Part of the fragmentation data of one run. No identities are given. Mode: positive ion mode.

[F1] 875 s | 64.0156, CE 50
[(55.4486,999); (53.3619,954); (60.6159,949); (59.8584,936); (55.9089,933); (46.8514,930); (46.9734,930); (56.2762,908); (54.4968,903); (51.7114,902)]

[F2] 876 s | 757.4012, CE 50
[(654.3602,999); (726.3656,669); (468.1974,655); (734.4214,612); (491.2773,607)]

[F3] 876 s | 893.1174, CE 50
[(767.4469,999); (640.0543,755)]

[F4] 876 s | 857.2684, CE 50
[(477.7775,999); (735.4079,837)]

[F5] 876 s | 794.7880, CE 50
[(228.4235,999); (362.1823,669); (156.4265,619); (128.2847,576); (110.0707,570); (88.1132,565)]

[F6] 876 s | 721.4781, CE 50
[(432.4274,999); (427.1421,945); (444.6550,919); (496.2643,875); (669.7512,867); (468.3177,824); (485.1659,810); (468.6555,780); (523.4542,769); (430.7725,766)]

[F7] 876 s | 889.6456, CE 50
[(709.2654,999); (634.1293,987); (625.2845,973); (854.4720,951); (746.4548,898); (800.7684,836); (583.9077,811); (404.0733,801); (602.7042,800); (427.9634,796)]

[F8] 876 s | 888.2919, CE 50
[(110.0713,999); (129.1023,389); (120.0810,344); (182.9392,336); (276.8317,336); (233.0773,335); (845.6354,325); (93.9419,300)]

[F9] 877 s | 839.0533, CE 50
[(110.0713,999); (120.0810,460); (129.1022,450); (466.4997,335); (699.6859,276)]

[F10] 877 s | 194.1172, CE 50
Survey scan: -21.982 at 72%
[(45.0334,999); (89.0597,212); (86.8105,201); (139.3395,198); (94.2361,155)]

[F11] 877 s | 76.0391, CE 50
[(76.0394,999); (47.1256,512); (41.6572,492); (40.5387,489); (45.4239,456)]

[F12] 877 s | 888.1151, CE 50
[(110.0715,999); (179.3217,468); (343.0424,413); (228.4203,405)]

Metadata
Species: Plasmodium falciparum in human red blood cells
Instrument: Thermo Orbitrap Exploris 240
Dose: 41 µM
Health: infected
Time: 12 h
Material: red blood cells
Strain: PfD7-GFP
Sample: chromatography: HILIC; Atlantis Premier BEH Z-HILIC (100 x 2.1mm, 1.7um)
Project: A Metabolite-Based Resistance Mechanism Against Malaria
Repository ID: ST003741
